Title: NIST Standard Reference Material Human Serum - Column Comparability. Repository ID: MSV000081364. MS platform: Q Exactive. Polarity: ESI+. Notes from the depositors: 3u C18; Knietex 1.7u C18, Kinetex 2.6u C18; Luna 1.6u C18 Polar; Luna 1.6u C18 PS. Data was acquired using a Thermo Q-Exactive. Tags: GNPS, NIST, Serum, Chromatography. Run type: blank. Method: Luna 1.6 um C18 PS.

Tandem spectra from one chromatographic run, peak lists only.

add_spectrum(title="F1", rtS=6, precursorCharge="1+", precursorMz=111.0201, peaks={88.0043: 100, 97.0095: 96, 87.0041: 59, 79.0180: 33, 88.0231: 30, 98.0072: 24, 89.0020: 23, 56.9653: 22, 96.0093: 11, 106.0148: 10})

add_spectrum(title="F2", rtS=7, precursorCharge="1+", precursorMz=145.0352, peaks={122.0192: 100, 84.9598: 93, 102.9702: 34, 120.9808: 26, 121.9661: 18, 97.0075: 9, 118.9673: 8, 116.9719: 5, 56.9652: 4, 138.9912: 3, 119.9749: 3})

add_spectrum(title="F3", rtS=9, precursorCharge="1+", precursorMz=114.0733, peaks={91.0573: 100, 73.0470: 18, 55.9349: 11, 72.9373: 7, 90.9477: 6, 93.0366: 3})

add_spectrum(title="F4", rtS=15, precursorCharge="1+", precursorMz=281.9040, peaks={90.9766: 100, 257.8771: 14, 226.8939: 6, 189.0437: 3, 125.1428: 3})

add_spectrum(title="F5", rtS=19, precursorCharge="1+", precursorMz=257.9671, peaks={234.9515: 100, 225.8862: 44, 235.8701: 22, 207.8759: 16, 239.9196: 13, 257.9677: 12, 104.1071: 12, 215.9195: 7, 192.9622: 5, 84.9598: 5, 233.9321: 4, 235.9507: 4, 194.9416: 3, 55.9347: 3})

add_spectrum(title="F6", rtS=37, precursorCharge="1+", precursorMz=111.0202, peaks={88.0043: 100, 97.0095: 97, 87.0041: 42, 79.0180: 30, 89.0019: 25, 88.0231: 25, 98.0071: 23, 56.9652: 23, 96.0093: 8, 106.0148: 7, 70.0128: 3})

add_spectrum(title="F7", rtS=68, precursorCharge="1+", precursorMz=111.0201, peaks={88.0042: 100, 97.0094: 92, 87.0040: 46, 79.0180: 33, 88.0230: 32, 98.0071: 24, 89.0018: 22, 56.9652: 21, 96.0092: 8, 106.0147: 8})

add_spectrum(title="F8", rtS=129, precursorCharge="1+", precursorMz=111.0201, peaks={97.0094: 100, 88.0042: 99, 87.0040: 41, 88.0231: 36, 79.0180: 35, 89.0019: 25, 56.9652: 24, 98.0071: 24, 106.0147: 9, 96.0092: 8, 70.0128: 3})

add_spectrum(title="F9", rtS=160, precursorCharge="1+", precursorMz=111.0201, peaks={97.0094: 100, 88.0042: 99, 87.0040: 39, 88.0231: 36, 79.0180: 34, 56.9652: 24, 98.0071: 23, 89.0019: 22, 106.0147: 9, 96.0092: 7})

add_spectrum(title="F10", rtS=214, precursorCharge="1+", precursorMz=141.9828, peaks={88.0231: 100, 79.0180: 90, 113.9636: 45, 118.9676: 33, 120.0234: 30, 131.9742: 27, 72.9373: 24, 90.9476: 18, 56.9652: 10, 70.0127: 9, 97.0284: 8, 116.9725: 8, 97.0075: 7, 108.9581: 6})

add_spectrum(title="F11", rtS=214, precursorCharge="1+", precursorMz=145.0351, peaks={122.0191: 100, 84.9597: 65, 121.9660: 29, 102.9701: 23, 120.9807: 19, 97.0075: 9, 62.9293: 5, 118.9671: 4, 90.0194: 4, 56.9652: 3, 116.9720: 3})

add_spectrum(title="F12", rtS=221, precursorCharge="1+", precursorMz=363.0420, peaks={353.0587: 100, 363.0434: 51, 335.0477: 24, 208.0390: 20, 226.0499: 11, 317.0376: 5, 198.0546: 4, 180.0449: 4, 354.0659: 4, 278.0133: 4, 84.9597: 4, 271.0845: 3})

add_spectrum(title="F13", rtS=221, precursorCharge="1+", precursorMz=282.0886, peaks={206.0389: 100, 124.0868: 68, 158.0067: 46, 108.0443: 33, 282.0895: 25, 207.0424: 14, 92.0493: 14, 125.0906: 14, 205.0467: 11, 213.1134: 7, 109.0477: 7, 204.0436: 6, 159.0101: 6, 122.0711: 5})

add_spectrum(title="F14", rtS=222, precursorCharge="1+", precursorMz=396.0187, peaks={302.0454: 100, 316.0251: 57, 314.0450: 56, 313.0374: 31, 270.0551: 30, 269.0475: 29, 286.0510: 27, 214.1206: 25, 287.0572: 20, 213.1130: 19, 196.0169: 17, 331.0487: 17, 195.0088: 11, 303.0483: 10})

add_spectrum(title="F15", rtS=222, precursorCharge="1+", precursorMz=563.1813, peaks={285.0984: 100, 303.1089: 34, 130.0952: 20, 210.0520: 12, 286.1012: 8, 129.0872: 7, 228.0627: 5, 284.0975: 5})

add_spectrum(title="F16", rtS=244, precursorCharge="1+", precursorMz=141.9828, peaks={88.0232: 100, 79.0180: 98, 118.9675: 25, 113.9637: 20, 120.0236: 14, 131.9742: 13, 56.9652: 11, 72.9373: 10, 70.0128: 9, 90.9477: 8, 97.0285: 8, 116.9723: 6, 97.0078: 4, 59.9306: 3})

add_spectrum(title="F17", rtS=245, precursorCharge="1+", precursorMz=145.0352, peaks={122.0192: 100, 84.9598: 49, 121.9661: 39, 102.9702: 17, 120.9808: 13, 97.0076: 9, 62.9294: 7, 109.1012: 5, 118.9673: 4, 81.0145: 4, 116.9719: 4})

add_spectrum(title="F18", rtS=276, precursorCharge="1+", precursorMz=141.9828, peaks={88.0232: 100, 79.0180: 97, 118.9674: 24, 113.9637: 16, 131.9741: 12, 56.9652: 11, 120.0235: 9, 70.0127: 9, 72.9374: 8, 116.9719: 7, 97.0285: 7, 90.9476: 6, 59.9307: 4})

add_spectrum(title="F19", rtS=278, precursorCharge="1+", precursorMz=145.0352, peaks={122.0192: 100, 121.9661: 55, 84.9597: 44, 102.9702: 14, 120.9808: 13, 62.9295: 10, 97.0076: 10, 90.0196: 7, 118.9673: 5, 81.0145: 4, 103.9554: 4})

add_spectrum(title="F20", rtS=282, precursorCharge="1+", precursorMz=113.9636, peaks={71.0294: 100, 72.9374: 50, 91.0573: 49, 80.0345: 45, 99.0059: 43, 90.0007: 42, 55.9349: 39, 90.9477: 38, 100.0058: 23, 91.0007: 21, 96.0808: 16, 108.9582: 15, 83.0604: 11, 113.9637: 8})

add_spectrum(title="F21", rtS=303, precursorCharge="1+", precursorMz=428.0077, peaks={305.0325: 100, 346.0352: 32, 214.0849: 31, 332.0204: 24, 245.1032: 23, 334.0356: 12, 306.0355: 11, 350.0306: 5, 244.0954: 5, 320.0569: 5, 318.0421: 4, 219.0996: 3, 261.0193: 3})

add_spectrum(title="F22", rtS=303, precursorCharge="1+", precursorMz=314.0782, peaks={156.0768: 100, 158.0068: 68, 108.0444: 47, 314.0800: 33, 245.1031: 21, 157.0808: 21, 92.0494: 17, 220.0180: 11, 156.0115: 11, 109.0478: 11, 158.0816: 10, 157.0151: 9, 159.0103: 8, 155.0690: 6})

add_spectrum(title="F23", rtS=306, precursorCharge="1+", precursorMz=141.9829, peaks={79.0180: 100, 88.0232: 100, 118.9674: 22, 113.9637: 11, 56.9653: 10, 70.0127: 9, 131.9742: 8, 72.9374: 7, 97.0284: 7, 116.9719: 6, 120.0237: 6, 90.9477: 5, 59.9307: 3})

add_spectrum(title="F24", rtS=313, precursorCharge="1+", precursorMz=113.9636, peaks={71.0294: 100, 72.9373: 41, 80.0345: 38, 99.0060: 38, 90.0007: 38, 90.9477: 33, 91.0007: 29, 55.9348: 23, 91.0574: 23, 100.0057: 22, 108.9582: 13, 96.0807: 12, 83.0605: 12, 113.9638: 6})

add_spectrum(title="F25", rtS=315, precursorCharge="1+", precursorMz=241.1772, peaks={241.1772: 100, 159.9692: 19, 141.9585: 14, 113.9637: 11, 131.9743: 7, 128.9505: 3, 185.9854: 3, 176.9717: 2, 146.9607: 2, 208.8837: 2, 128.9876: 2, 55.9347: 2, 148.8448: 2, 84.8824: 1})

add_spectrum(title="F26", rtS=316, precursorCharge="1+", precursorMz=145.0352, peaks={122.0192: 100, 121.9661: 90, 84.9598: 41, 62.9294: 16, 102.9702: 14, 90.0196: 10, 120.9807: 10, 109.1012: 9, 97.0076: 9, 81.0144: 9, 103.9554: 6, 118.9672: 6, 116.9719: 4})

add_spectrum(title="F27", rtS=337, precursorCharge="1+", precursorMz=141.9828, peaks={79.0180: 100, 88.0232: 99, 118.9674: 18, 56.9652: 11, 113.9637: 10, 70.0127: 10, 131.9743: 8, 97.0285: 7, 72.9374: 5, 90.9476: 4, 116.9719: 4})

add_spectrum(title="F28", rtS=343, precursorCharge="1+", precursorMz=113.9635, peaks={71.0293: 100, 72.9373: 42, 80.0345: 39, 99.0060: 32, 91.0007: 30, 90.0006: 28, 90.9476: 27, 100.0057: 18, 55.9348: 15, 83.0604: 12, 108.9583: 10, 91.0573: 9, 96.0807: 7, 113.9636: 7})

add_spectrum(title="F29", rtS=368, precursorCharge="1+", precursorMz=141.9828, peaks={79.0180: 100, 88.0231: 92, 118.9673: 14, 56.9652: 12, 113.9636: 10, 70.0128: 10, 97.0283: 7, 131.9741: 6, 72.9373: 5, 90.9476: 4})

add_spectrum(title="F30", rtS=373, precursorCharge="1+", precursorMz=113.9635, peaks={71.0293: 100, 72.9373: 35, 80.0345: 35, 99.0059: 28, 90.0006: 24, 90.9476: 22, 91.0008: 21, 100.0058: 16, 83.0605: 9, 108.9583: 9, 55.9349: 9, 91.0573: 8, 100.0241: 4, 113.9639: 4})

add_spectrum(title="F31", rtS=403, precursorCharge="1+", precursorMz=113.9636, peaks={71.0294: 100, 80.0345: 42, 99.0060: 30, 90.0007: 25, 91.0008: 23, 72.9374: 20, 100.0058: 18, 90.9477: 16, 83.0605: 13, 95.0603: 9, 91.0573: 8, 100.0242: 6, 108.9584: 6, 55.9348: 5})

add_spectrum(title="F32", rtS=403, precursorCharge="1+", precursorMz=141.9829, peaks={79.0180: 100, 88.0231: 100, 118.9673: 13, 56.9652: 12, 70.0128: 9, 97.0284: 7, 113.9637: 7, 131.9742: 4, 72.9373: 3})

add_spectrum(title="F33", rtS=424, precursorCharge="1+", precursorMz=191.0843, peaks={113.9636: 100, 131.9742: 94, 191.0833: 78, 167.9774: 37, 105.9627: 29, 159.9691: 28, 123.9642: 26, 158.9612: 26, 148.9771: 23, 166.9877: 21, 128.0192: 20, 72.9374: 18, 149.9553: 18, 141.9582: 16})

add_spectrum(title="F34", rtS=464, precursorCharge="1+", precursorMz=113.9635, peaks={71.0294: 100, 80.0345: 42, 99.0059: 21, 91.0008: 19, 90.0007: 19, 100.0059: 14, 83.0604: 11, 72.9374: 9, 90.9476: 6, 91.0572: 5, 100.0241: 4, 59.0609: 3, 72.0809: 3})

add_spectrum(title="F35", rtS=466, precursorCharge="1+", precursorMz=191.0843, peaks={191.0835: 100, 113.9637: 72, 131.9741: 64, 128.0191: 27, 123.9642: 22, 105.9629: 21, 158.9610: 20, 71.0607: 19, 123.9725: 17, 159.9691: 16, 148.9769: 15, 121.9661: 15, 166.9878: 13, 72.9374: 12})

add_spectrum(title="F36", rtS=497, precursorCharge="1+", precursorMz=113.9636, peaks={71.0294: 100, 80.0345: 37, 91.0009: 25, 99.0060: 24, 90.0007: 19, 83.0605: 17, 100.0059: 14, 91.0573: 6, 59.0608: 6, 72.9372: 5, 90.9475: 5, 100.0243: 4, 108.0115: 3, 96.0806: 3})

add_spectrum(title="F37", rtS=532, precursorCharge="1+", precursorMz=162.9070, peaks={122.0711: 100, 136.0867: 35, 123.0792: 34, 105.0331: 27, 140.0822: 24, 95.0601: 23, 121.0758: 19, 113.9631: 17, 117.9792: 17, 146.0715: 17, 84.9598: 16, 135.0920: 16, 145.0769: 14, 121.9573: 14})

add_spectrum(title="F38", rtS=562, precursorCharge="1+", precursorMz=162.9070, peaks={122.0712: 100, 123.0790: 55, 136.0870: 41, 91.9294: 18, 121.0759: 17, 117.9797: 15, 113.9634: 14, 146.8559: 13, 105.0333: 12, 146.0717: 11, 140.0816: 11, 92.1005: 9, 136.0771: 9, 131.9747: 9})

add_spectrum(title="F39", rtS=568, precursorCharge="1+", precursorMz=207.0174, peaks={115.9641: 100, 133.9747: 51, 84.9597: 34, 165.1137: 29, 143.9973: 16, 184.0014: 15, 102.9701: 11, 148.0868: 10, 124.0871: 10, 166.0970: 9, 120.9807: 7, 156.9908: 6, 116.9720: 6, 190.0976: 6})

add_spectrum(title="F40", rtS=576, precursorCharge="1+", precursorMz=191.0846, peaks={191.0839: 100, 71.0606: 16, 96.9953: 11, 149.0814: 5, 123.9720: 3, 150.1020: 3, 150.0653: 3, 148.0865: 3, 122.9643: 3, 105.9627: 3, 173.0723: 1, 174.1019: 1, 107.0597: 1, 150.0769: 1})

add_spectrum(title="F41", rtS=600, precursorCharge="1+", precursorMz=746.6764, peaks={384.3258: 100, 401.3520: 61, 665.5967: 45, 105.0698: 34, 131.0854: 26, 117.0698: 23, 355.2992: 14, 385.3292: 14, 666.6009: 12, 145.1011: 10, 402.3564: 7, 367.3003: 6, 95.0854: 5})

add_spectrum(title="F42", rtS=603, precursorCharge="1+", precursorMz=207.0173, peaks={115.9640: 100, 133.9745: 55, 165.1134: 41, 184.0011: 17, 148.0867: 14, 124.0869: 14, 166.0972: 12, 83.0602: 11, 156.9905: 8, 165.9907: 7, 84.9596: 6, 190.0976: 6, 116.9721: 5, 149.0710: 4})

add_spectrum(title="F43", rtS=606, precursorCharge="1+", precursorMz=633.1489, peaks={633.1489: 100, 91.0573: 19, 357.0699: 11, 359.0673: 9, 358.0679: 7, 93.0541: 4, 223.0633: 4, 373.1008: 4, 287.0068: 3, 92.0566: 3, 301.0602: 3, 361.0250: 3, 303.0551: 3, 302.0595: 2})

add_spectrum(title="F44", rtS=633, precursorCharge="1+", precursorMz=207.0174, peaks={165.1135: 100, 115.9642: 34, 124.0871: 31, 148.0869: 23, 166.0977: 23, 83.0605: 19, 133.9743: 14, 190.0972: 9, 149.0705: 7, 164.1185: 5, 84.0443: 5, 127.0655: 4, 65.9016: 3, 99.9688: 3})

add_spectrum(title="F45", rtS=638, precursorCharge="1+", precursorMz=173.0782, peaks={173.0787: 100, 100.1118: 9, 72.0448: 6, 128.1435: 6, 55.0799: 5, 56.0441: 4})

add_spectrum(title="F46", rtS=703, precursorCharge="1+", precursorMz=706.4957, peaks={495.2657: 100, 551.3276: 52, 607.3872: 48, 439.2029: 47, 383.1411: 42, 496.2742: 21, 663.4509: 17, 57.0703: 7, 241.2701: 7, 63.8871: 6, 76.0269: 6})

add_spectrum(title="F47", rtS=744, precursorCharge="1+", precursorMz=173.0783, peaks={173.0781: 100, 108.9070: 7, 104.1231: 7, 112.9489: 7, 72.8763: 6, 129.1320: 6, 99.0918: 6})

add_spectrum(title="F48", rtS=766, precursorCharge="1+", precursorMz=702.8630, peaks={226.9514: 100, 90.9765: 56, 158.9640: 55, 362.9262: 17, 430.9139: 4, 294.9380: 4})

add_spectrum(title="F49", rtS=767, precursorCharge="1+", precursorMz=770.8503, peaks={226.9515: 100, 158.9640: 49, 90.9766: 44, 362.9261: 22, 430.9135: 9, 294.9378: 5})

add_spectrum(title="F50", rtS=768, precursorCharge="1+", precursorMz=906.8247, peaks={226.9515: 100, 158.9641: 42, 90.9765: 32, 362.9266: 21, 430.9136: 19, 294.9379: 3})

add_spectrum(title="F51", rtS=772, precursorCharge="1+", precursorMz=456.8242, peaks={90.9766: 100, 184.0732: 79, 86.0967: 25, 238.9074: 8, 295.1539: 7, 240.9022: 7, 158.9648: 7, 294.1589: 7, 268.8780: 6})

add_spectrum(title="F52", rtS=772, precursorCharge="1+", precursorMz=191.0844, peaks={191.0834: 100, 105.9629: 63, 128.0191: 25, 123.9636: 20, 71.0606: 17, 121.9658: 17, 167.9633: 15, 96.9951: 12, 149.9525: 11, 123.9720: 10, 149.0813: 10, 148.0867: 8, 113.9636: 7, 122.9630: 6})

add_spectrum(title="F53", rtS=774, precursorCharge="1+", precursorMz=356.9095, peaks={90.9766: 100, 220.9344: 52, 288.9212: 16, 287.8857: 15, 309.9005: 11, 248.9003: 10, 266.9102: 10, 293.8976: 7, 310.8974: 6})

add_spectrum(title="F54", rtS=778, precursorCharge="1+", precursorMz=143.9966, peaks={79.0180: 100, 88.0231: 60, 121.9660: 20, 56.9652: 12, 70.0127: 12, 84.9597: 7, 62.9294: 3})

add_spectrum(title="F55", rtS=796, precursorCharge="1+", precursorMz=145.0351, peaks={122.0191: 100, 84.9597: 48, 121.9660: 36, 102.9702: 17, 120.9807: 14, 97.0076: 9, 62.9294: 7, 90.0195: 3})

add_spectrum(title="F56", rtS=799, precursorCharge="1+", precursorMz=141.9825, peaks={88.0231: 100, 113.9636: 96, 79.0180: 87, 131.9741: 66, 72.9373: 46, 120.0235: 44, 90.9476: 36, 118.9678: 19, 56.9426: 15, 108.9582: 11, 56.9652: 9, 97.0075: 9, 97.0284: 8, 70.0127: 8})

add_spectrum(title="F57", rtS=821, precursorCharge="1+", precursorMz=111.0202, peaks={97.0095: 100, 88.0043: 98, 87.0041: 69, 79.0180: 46, 88.0232: 45, 56.9653: 29, 98.0072: 23, 89.0019: 23, 96.0093: 13, 106.0148: 8, 70.0127: 4})

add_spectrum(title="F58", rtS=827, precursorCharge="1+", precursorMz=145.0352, peaks={84.9598: 100, 122.0192: 88, 102.9702: 34, 120.9808: 25, 121.9660: 16, 97.0076: 8, 118.9673: 8, 116.9722: 5, 56.9652: 4, 138.9916: 4, 85.9633: 3})

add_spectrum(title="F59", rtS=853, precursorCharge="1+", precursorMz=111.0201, peaks={88.0042: 100, 97.0095: 99, 87.0040: 50, 79.0180: 34, 88.0231: 34, 56.9652: 26, 89.0019: 24, 98.0071: 21, 96.0092: 9, 106.0147: 8})

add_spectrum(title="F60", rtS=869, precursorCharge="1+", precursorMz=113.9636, peaks={91.0573: 100, 73.0470: 18, 55.9348: 17, 72.9373: 15, 90.9477: 11, 108.9582: 4})
